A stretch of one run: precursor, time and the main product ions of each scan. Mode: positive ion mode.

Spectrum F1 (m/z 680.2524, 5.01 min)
198.094/64
263.237/55
286.904/58
291.193/72
304.832/53
336.946/83
337.100/518
338.109/172
347.202/64
365.139/999
366.147/213
367.138/102
479.092/94
483.045/61
493.926/61
498.090/58
579.066/61
657.394/83

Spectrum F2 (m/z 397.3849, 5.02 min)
97.093/321
115.954/357
135.117/404
141.122/321
148.110/274
149.129/333
175.149/428
199.071/380
211.998/380
247.230/297
261.257/285
337.115/999
355.277/333
356.999/285
365.408/285
367.020/345
395.233/488
397.388/476

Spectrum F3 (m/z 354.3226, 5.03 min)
75.018/185
99.058/278
103.051/333
129.069/259
131.089/222
132.088/166
167.119/185
183.008/213
232.079/204
271.240/296
278.835/166
287.003/213
309.273/240
313.296/268
331.306/999
332.297/342

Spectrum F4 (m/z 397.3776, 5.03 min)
80.941/121
121.096/195
145.096/161
147.113/333
149.052/161
193.200/149
208.206/132
215.178/121
243.208/138
283.263/109
316.984/201
337.102/999
338.104/144
352.400/155
355.334/149
377.002/132
378.002/184
397.372/930

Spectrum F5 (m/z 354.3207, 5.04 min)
121.065/379
141.103/291
149.095/278
169.137/329
194.086/266
203.057/278
213.873/266
218.910/278
236.988/266
294.141/253
294.177/341
309.180/266
313.289/443
314.301/443
315.072/266
331.301/999
332.308/809
349.326/266

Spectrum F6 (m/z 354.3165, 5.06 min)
75.023/423
82.938/175
113.018/124
115.033/141
117.039/135
117.066/124
135.077/147
237.222/164
295.156/135
311.297/124
313.288/119
315.194/147
331.301/999
332.301/412
333.296/243
336.087/147
352.163/147
354.316/248

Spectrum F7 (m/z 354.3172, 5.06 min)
85.095/175
89.027/138
111.061/175
147.081/308
149.054/159
159.112/244
188.043/149
245.220/128
266.949/138
303.280/186
313.291/760
314.293/144
331.301/999
332.275/234
332.308/207
349.316/266
352.253/319
354.315/866

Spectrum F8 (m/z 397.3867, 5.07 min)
83.018/414
109.105/328
133.978/314
139.142/357
148.115/314
161.124/285
229.198/257
325.134/243
337.101/999
337.141/314
338.104/314
352.155/314
367.999/442
373.344/243
382.403/271
387.470/271
395.220/243
397.390/557

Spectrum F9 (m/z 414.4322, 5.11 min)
192.078/54
261.114/59
298.008/59
313.271/105
353.284/51
354.300/59
364.310/51
369.242/64
379.418/43
386.209/51
389.107/51
396.418/575
397.420/196
398.424/126
414.430/999

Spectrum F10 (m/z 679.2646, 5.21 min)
214.014/62
302.205/32
310.841/37
337.105/554
338.100/125
339.124/69
351.253/32
365.136/999
366.140/246
372.926/35
393.223/42
408.269/44
449.414/32
458.354/42
524.682/35
596.185/37
637.544/30
663.441/34

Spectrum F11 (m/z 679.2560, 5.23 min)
114.957/40
140.898/39
243.094/37
248.089/47
302.216/44
337.039/40
337.106/384
338.115/151
361.904/45
365.137/999
366.140/516
367.252/42
376.277/55
487.307/42
521.377/34
540.314/35
662.619/37
675.323/37

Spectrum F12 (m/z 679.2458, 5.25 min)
195.144/32
271.263/37
337.105/545
338.108/68
339.103/37
358.723/37
365.138/999
366.134/182
381.325/38
406.343/27
490.006/28
493.062/31
506.342/31
549.203/37
612.395/49
637.071/40
677.087/43
677.472/87

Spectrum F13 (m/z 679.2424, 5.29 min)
186.127/46
215.143/48
269.183/52
337.104/479
338.110/112
351.216/40
354.970/37
365.075/52
365.135/999
366.138/267
367.131/41
401.334/41
411.323/35
432.962/34
484.332/41
545.370/34
563.395/49
677.453/40

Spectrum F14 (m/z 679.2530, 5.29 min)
249.090/35
272.178/44
304.213/46
324.192/45
337.104/583
337.164/52
338.110/138
342.731/39
347.180/35
365.136/999
366.141/93
367.149/58
466.289/37
505.346/39
641.001/39
661.051/35
676.411/41
677.491/35

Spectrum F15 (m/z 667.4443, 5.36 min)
108.082/999
117.083/575
137.103/333
180.070/318
233.179/318
233.227/333
284.178/560
299.164/424
319.176/348
357.345/409
384.274/378
451.009/409
532.453/318
547.008/333
548.210/469
560.570/469
664.474/514
665.412/484

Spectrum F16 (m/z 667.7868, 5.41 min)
108.084/75
115.959/70
195.145/83
200.999/83
224.165/119
302.717/83
337.104/114
491.754/88
505.321/73
524.413/88
536.613/75
632.294/80
643.575/93
663.066/70
665.439/117
665.492/78
665.568/75
667.784/999

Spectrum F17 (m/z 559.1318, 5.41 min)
209.034/29
224.060/34
225.041/24
227.039/24
247.033/29
263.133/26
300.829/25
301.066/28
330.976/25
335.119/26
337.098/38
355.072/23
357.084/39
373.105/32
375.092/22
545.483/36
556.544/25
559.130/999

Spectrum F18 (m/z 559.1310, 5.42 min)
113.956/11
188.021/15
208.031/11
223.062/36
225.053/17
229.007/14
299.066/18
301.065/34
302.063/17
355.088/13
356.077/14
357.068/61
358.075/22
371.100/27
372.105/20
373.099/76
523.131/15
559.133/999

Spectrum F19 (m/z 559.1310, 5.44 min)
197.076/14
224.066/16
225.043/14
226.060/28
265.018/14
280.698/13
299.056/14
301.218/18
313.113/16
316.082/14
337.101/33
346.784/15
356.070/18
359.060/14
373.093/28
517.264/18
533.309/19
559.131/999

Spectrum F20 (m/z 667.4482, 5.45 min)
99.074/292
108.081/358
117.086/735
175.132/999
184.057/320
231.113/273
337.109/641
343.242/349
438.323/311
441.326/320
485.973/330
537.292/292
587.130/302
661.339/405
664.473/480
665.443/556
665.543/716
665.795/368

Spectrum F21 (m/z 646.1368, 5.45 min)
99.075/105
108.019/96
108.082/320
115.083/92
117.086/732
133.079/105
137.102/244
158.123/115
166.126/359
175.131/280
204.155/191
231.162/99
337.107/999
348.188/105
391.307/155
425.268/92
541.395/191
643.591/214

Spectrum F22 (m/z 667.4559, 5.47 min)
101.088/66
108.082/53
118.099/61
137.103/58
173.116/87
175.127/89
206.153/65
233.188/55
244.162/82
273.182/106
337.112/111
351.228/53
391.310/72
438.291/70
553.285/84
553.350/65
665.448/102
667.455/999

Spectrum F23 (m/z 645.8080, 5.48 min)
81.062/97
87.038/322
99.061/134
99.075/146
101.092/203
108.080/579
115.071/471
117.086/999
137.108/211
157.108/140
166.119/131
175.131/913
233.173/577
291.215/243
309.228/106
337.108/719
347.223/94
643.597/205

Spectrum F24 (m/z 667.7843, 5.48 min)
108.082/55
137.104/63
171.014/52
175.129/101
185.110/50
232.109/50
233.070/59
267.169/77
274.211/50
300.162/50
337.098/53
350.717/57
369.154/70
525.350/68
643.588/70
665.417/96
665.453/111
667.785/999

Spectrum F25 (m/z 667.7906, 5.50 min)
108.080/92
117.087/67
166.124/83
175.125/67
195.150/49
232.118/61
233.175/78
244.166/47
300.296/61
304.223/51
323.229/49
328.181/52
409.769/97
447.297/51
552.968/58
643.576/55
665.569/55
667.783/999

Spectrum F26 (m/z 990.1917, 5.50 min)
186.126/42
273.185/37
350.998/31
427.991/28
468.234/29
505.347/34
555.312/34
678.500/36
680.459/28
709.365/36
824.057/31
907.510/33
914.637/31
986.227/29
987.197/48
987.418/32
988.212/38
990.189/999

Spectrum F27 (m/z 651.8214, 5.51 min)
81.025/42
99.074/48
108.081/94
115.074/39
117.086/50
137.103/65
166.126/103
175.130/47
186.122/33
215.148/86
224.168/32
233.173/66
244.166/57
253.846/35
337.105/999
338.106/163
447.293/35
648.462/33

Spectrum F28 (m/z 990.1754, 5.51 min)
157.096/48
157.120/52
186.118/84
203.143/39
234.182/38
261.124/42
349.254/41
389.271/42
563.394/42
737.508/61
825.398/39
853.571/78
962.427/38
975.289/39
987.220/63
987.705/131
988.214/213
990.186/999

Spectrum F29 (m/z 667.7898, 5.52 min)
101.090/86
108.079/65
117.086/113
175.134/118
215.144/184
233.173/69
244.175/55
291.168/52
299.153/60
307.235/63
311.297/56
338.109/102
409.290/86
447.289/58
505.333/53
643.587/60
665.454/110
667.793/999

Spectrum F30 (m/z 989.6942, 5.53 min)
176.138/32
235.163/35
334.177/29
337.105/60
337.152/34
485.351/33
563.392/35
621.425/30
795.553/56
796.572/43
816.150/37
955.274/32
985.263/30
986.751/56
987.203/153
987.274/33
987.715/114
989.685/999

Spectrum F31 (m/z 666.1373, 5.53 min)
117.086/984
153.016/485
166.123/441
204.156/514
234.177/852
262.190/617
291.206/441
314.194/485
325.216/999
355.064/529
375.225/485
438.292/588
438.790/441
440.749/441
467.834/514
501.327/485
628.620/779
663.549/529

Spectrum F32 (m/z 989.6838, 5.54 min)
149.058/33
262.195/26
262.956/32
273.697/28
366.777/30
371.245/26
379.297/26
380.262/35
386.766/27
564.378/45
780.393/26
795.543/39
807.769/28
815.524/30
925.140/33
982.214/32
987.709/144
989.686/999

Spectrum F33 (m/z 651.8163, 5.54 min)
81.022/54
87.039/47
99.075/56
117.086/88
137.103/101
157.119/38
166.126/75
175.132/60
195.147/55
233.169/45
244.164/37
260.183/42
273.191/54
337.104/999
338.106/206
389.249/40
563.379/53
648.440/51

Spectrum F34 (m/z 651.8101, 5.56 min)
108.082/88
115.073/56
117.085/96
137.104/51
166.129/41
175.128/90
195.147/89
195.804/121
231.159/45
233.170/93
235.159/36
244.167/36
291.216/37
337.105/999
338.110/207
339.113/55
389.252/43
447.287/90

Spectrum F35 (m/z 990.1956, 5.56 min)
115.072/41
175.131/40
200.010/34
215.138/27
261.100/27
366.100/27
569.000/32
679.470/35
680.454/36
719.150/29
753.385/29
795.553/39
796.549/50
987.170/39
987.713/71
988.203/74
988.673/27
990.189/999

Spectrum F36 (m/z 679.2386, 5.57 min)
159.085/47
206.135/48
255.233/58
267.176/48
334.985/45
337.103/507
338.108/151
356.952/48
365.135/999
366.139/265
367.149/50
387.214/63
459.250/48
606.016/59
643.052/48
647.734/53
664.671/53
677.421/51

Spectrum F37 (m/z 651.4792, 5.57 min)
99.075/46
108.081/132
115.070/45
117.090/54
137.101/75
157.118/84
166.127/125
175.128/69
195.146/47
195.805/35
206.140/38
215.150/54
337.104/999
338.109/210
389.244/38
447.294/44
505.327/90
648.448/55

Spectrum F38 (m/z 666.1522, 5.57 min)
117.086/999
157.119/462
159.094/324
175.122/500
186.123/435
273.254/296
305.859/435
337.114/574
349.263/407
363.917/361
364.249/500
444.267/324
460.989/333
507.877/398
525.352/472
564.377/305
663.031/407
664.173/314

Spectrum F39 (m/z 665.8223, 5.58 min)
117.085/720
175.126/779
176.069/470
176.137/558
231.147/617
233.170/514
273.188/529
302.719/500
306.211/999
315.853/500
367.250/573
391.305/514
439.306/573
470.325/676
496.837/573
622.416/617
643.597/558
650.891/764

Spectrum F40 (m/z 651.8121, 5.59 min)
99.075/52
108.082/138
115.071/42
117.086/154
137.104/116
157.114/42
166.125/126
175.130/160
186.123/48
195.146/42
195.801/67
215.151/80
233.175/99
337.104/999
338.110/218
339.109/55
505.335/51
563.374/68

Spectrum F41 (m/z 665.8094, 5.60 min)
117.087/564
175.130/999
194.111/305
263.124/267
273.187/244
274.194/221
325.214/244
331.222/343
371.245/297
409.265/724
447.293/275
495.267/412
496.919/290
497.339/275
526.207/252
526.361/252
612.444/236
643.587/374

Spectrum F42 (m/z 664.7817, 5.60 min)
101.092/482
108.080/400
115.068/435
117.083/752
137.105/740
175.127/881
233.174/999
287.190/388
321.206/623
331.323/400
337.122/411
409.272/588
437.787/376
438.316/423
439.832/423
487.337/376
523.315/435
563.387/482

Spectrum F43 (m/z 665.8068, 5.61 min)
108.081/562
117.068/427
157.118/458
166.130/583
175.132/999
193.770/603
206.139/468
233.172/593
286.960/416
291.220/926
322.237/406
331.233/458
421.975/468
438.287/448
497.331/572
532.434/458
563.376/905
663.565/884

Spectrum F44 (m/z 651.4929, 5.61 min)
108.082/142
115.071/35
117.084/109
137.103/113
157.099/30
157.119/62
166.122/60
175.129/75
186.116/36
195.801/71
215.147/59
233.175/95
244.164/38
337.104/999
338.110/215
339.110/37
447.287/40
505.337/75

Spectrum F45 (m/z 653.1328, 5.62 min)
99.074/71
108.080/75
117.086/136
137.104/138
166.125/63
175.132/62
195.146/57
195.802/53
215.151/65
233.173/91
235.159/44
244.168/57
273.195/54
337.105/999
338.107/168
389.253/49
447.294/45
505.331/52

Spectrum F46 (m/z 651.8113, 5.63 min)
115.071/70
117.085/111
137.103/91
157.099/58
166.125/151
175.129/151
195.148/84
195.803/79
215.144/132
224.168/47
233.173/116
302.710/58
337.104/999
338.109/260
389.255/77
505.335/83
563.381/80
621.429/47

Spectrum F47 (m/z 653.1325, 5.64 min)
99.074/64
101.090/78
108.082/120
117.087/143
137.103/98
166.127/109
175.130/108
186.125/75
215.147/113
224.168/52
233.174/123
244.163/78
253.844/46
273.183/58
291.221/49
337.105/999
338.111/192
505.335/61

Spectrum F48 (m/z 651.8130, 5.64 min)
101.091/74
108.081/175
117.087/214
137.104/148
166.125/107
175.132/115
186.123/87
195.146/45
195.800/54
215.149/97
224.170/65
233.171/110
337.104/999
338.106/218
389.251/51
447.287/60
505.334/54
621.428/44

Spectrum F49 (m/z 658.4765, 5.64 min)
81.023/299
117.085/282
186.123/999
215.148/363
244.169/357
247.830/464
267.172/306
286.861/326
302.206/282
305.871/407
380.250/387
389.250/303
409.268/763
409.780/269
438.290/498
467.311/622
496.321/353
496.830/370

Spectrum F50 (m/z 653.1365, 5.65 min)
99.078/69
108.081/164
115.070/75
117.087/164
137.104/52
166.128/122
175.130/180
186.122/89
195.148/125
215.146/70
233.172/68
244.165/74
273.189/88
337.105/999
338.110/238
447.292/62
505.337/73
563.378/44

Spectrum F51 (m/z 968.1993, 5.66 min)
87.036/149
101.089/489
115.070/534
117.088/447
137.107/209
157.125/137
166.127/191
175.130/999
204.152/233
224.170/233
233.174/653
251.178/194
262.193/292
291.216/218
349.262/295
367.273/164
425.310/206
657.480/194

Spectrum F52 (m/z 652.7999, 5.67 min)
99.076/74
108.081/109
117.087/229
137.104/144
157.118/118
166.125/203
175.131/168
186.123/114
195.146/104
195.804/70
215.146/105
233.172/79
273.188/66
291.217/72
337.104/999
338.109/156
447.290/66
563.370/71

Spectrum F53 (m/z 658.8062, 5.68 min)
81.025/493
87.036/441
157.100/465
175.130/434
186.122/675
215.146/444
233.172/462
244.163/655
247.827/679
267.177/999
273.184/568
306.200/703
325.888/410
380.244/689
438.292/792
447.296/751
467.316/475
563.373/438

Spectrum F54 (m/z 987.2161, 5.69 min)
83.079/250
157.123/250
231.150/260
231.947/250
233.172/510
273.174/380
303.215/380
337.106/320
426.284/330
510.913/250
563.377/300
737.538/420
737.802/350
795.559/250
951.457/250
981.762/350
984.720/520
987.225/999

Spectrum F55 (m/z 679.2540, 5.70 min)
117.089/46
186.122/52
233.178/34
244.156/64
265.184/34
267.171/36
305.864/71
311.214/33
319.178/42
337.104/324
338.106/119
365.135/999
366.141/157
379.239/35
409.259/35
421.934/38
437.786/33
505.341/47

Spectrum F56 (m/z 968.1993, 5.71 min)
99.073/208
101.091/357
108.081/255
115.069/383
117.087/999
137.104/227
157.120/470
159.133/242
175.129/686
195.143/235
204.155/342
233.173/767
262.195/647
291.216/464
291.716/186
320.239/214
349.260/298
407.301/240

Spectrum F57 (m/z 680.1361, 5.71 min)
115.076/43
157.097/36
186.121/118
305.880/86
337.105/678
338.110/113
351.243/36
365.088/42
365.136/999
366.140/296
367.139/76
447.283/39
466.816/38
496.848/42
509.819/36
563.396/43
621.423/39
677.447/45

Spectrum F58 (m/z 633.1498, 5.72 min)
108.083/29
189.115/30
195.153/37
215.142/34
225.063/37
262.183/29
299.069/51
337.107/47
355.109/29
357.074/78
365.147/39
373.107/137
374.141/47
447.103/60
459.354/32
631.312/40
631.379/30
633.150/999

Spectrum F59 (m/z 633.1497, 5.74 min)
167.054/13
195.153/14
223.062/34
224.065/13
225.054/16
299.068/14
355.068/38
356.070/28
357.070/77
358.071/21
371.102/69
372.100/48
373.097/110
374.105/32
431.087/24
446.112/13
447.116/22
633.150/999

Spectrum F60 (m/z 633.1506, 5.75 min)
173.079/32
223.060/74
253.846/20
255.244/22
287.014/32
355.072/43
356.064/43
357.067/68
358.077/29
371.103/42
372.104/93
373.105/134
374.097/22
446.129/29
447.110/27
448.110/26
629.093/25
633.151/999

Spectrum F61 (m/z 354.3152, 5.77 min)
75.020/58
77.998/71
79.016/86
113.023/49
115.961/49
117.070/56
129.067/52
147.084/58
245.030/49
295.285/88
296.291/52
313.291/187
331.302/999
332.301/67
333.318/69
333.838/80
349.315/77
354.317/374

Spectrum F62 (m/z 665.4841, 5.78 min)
99.073/391
108.081/734
115.072/999
117.087/849
137.106/548
166.125/433
175.128/614
193.775/409
204.154/590
233.172/638
291.218/421
302.202/500
337.107/541
342.722/343
409.266/578
438.794/343
447.305/475
663.447/493

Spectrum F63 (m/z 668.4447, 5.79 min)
87.038/177
99.076/243
101.092/304
108.081/443
117.085/510
137.103/240
157.122/339
175.130/999
186.129/217
204.152/220
233.175/365
244.164/217
248.162/182
273.188/261
305.870/252
380.246/197
621.406/275
666.128/174

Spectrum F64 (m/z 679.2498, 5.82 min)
187.117/37
195.811/41
197.115/43
215.137/69
228.818/40
233.182/54
313.196/50
337.105/367
338.112/108
351.222/44
365.136/999
366.137/241
380.245/65
389.246/46
409.267/39
447.295/48
621.405/36
677.425/43

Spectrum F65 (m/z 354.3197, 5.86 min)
75.018/126
81.063/63
95.010/195
103.052/66
111.060/68
119.043/76
131.086/79
147.081/124
161.093/71
308.904/71
309.899/76
313.298/252
331.299/999
332.303/418
333.301/124
333.824/71
349.314/74
354.319/308

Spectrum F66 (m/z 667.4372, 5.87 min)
99.074/314
101.093/318
108.079/827
115.073/230
117.088/999
137.104/333
157.120/245
159.136/264
175.128/659
195.147/348
233.175/923
262.185/195
305.874/203
386.222/264
409.260/195
545.352/203
621.425/360
665.431/344

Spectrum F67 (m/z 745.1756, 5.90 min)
108.082/78
117.086/187
157.121/82
166.127/74
175.128/140
205.161/76
224.147/84
233.084/74
233.173/97
291.221/74
375.938/68
410.274/68
619.528/87
728.964/93
741.600/99
743.166/66
743.517/115
745.173/999

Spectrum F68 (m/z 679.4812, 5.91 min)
157.101/69
244.164/62
267.175/75
302.212/56
306.212/53
325.218/68
337.103/373
365.136/999
366.142/290
389.253/71
408.259/56
409.266/61
438.288/52
447.284/69
495.321/55
496.323/62
563.388/82
677.112/74

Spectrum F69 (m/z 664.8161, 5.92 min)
99.075/372
101.092/268
108.081/420
117.087/667
157.120/193
175.132/999
197.114/173
204.152/163
233.172/589
305.868/193
349.261/308
371.249/244
407.301/169
407.731/173
409.267/159
607.395/190
613.417/166
619.401/152

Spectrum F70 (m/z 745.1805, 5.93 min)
87.037/89
101.094/85
108.082/148
115.071/103
117.086/153
175.139/128
233.147/76
233.176/114
291.216/75
337.103/76
342.222/69
349.255/68
389.253/87
496.331/85
741.595/84
742.557/101
743.547/100
745.182/999

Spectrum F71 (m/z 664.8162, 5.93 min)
99.075/627
108.079/999
116.072/194
117.087/722
118.089/227
137.104/533
166.125/326
175.130/561
204.147/355
224.169/210
229.151/235
233.175/244
262.195/244
345.228/190
409.264/239
409.771/244
438.793/190
467.826/223

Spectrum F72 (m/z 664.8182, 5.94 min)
87.039/316
99.075/367
108.080/284
117.087/999
137.104/760
166.127/545
175.130/783
186.119/261
195.144/344
233.173/706
291.222/495
294.288/270
337.103/426
380.247/229
409.273/298
409.769/247
516.331/238
551.335/358

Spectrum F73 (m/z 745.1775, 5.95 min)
108.081/204
117.088/78
173.114/79
175.130/104
233.174/199
235.167/61
267.174/59
446.983/64
483.354/74
484.357/64
563.385/93
687.130/93
715.517/61
737.476/81
738.541/62
742.827/64
743.572/64
745.175/999

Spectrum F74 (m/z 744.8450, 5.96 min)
101.091/132
108.087/87
117.087/75
137.112/63
159.134/60
175.128/113
233.177/130
291.218/65
317.885/62
320.227/60
322.223/75
337.103/188
350.195/82
409.269/96
496.331/72
524.396/62
686.798/118
744.841/999

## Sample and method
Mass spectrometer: maXis
Run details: run type: blank
Dataset: DrugMetabolism
Tags: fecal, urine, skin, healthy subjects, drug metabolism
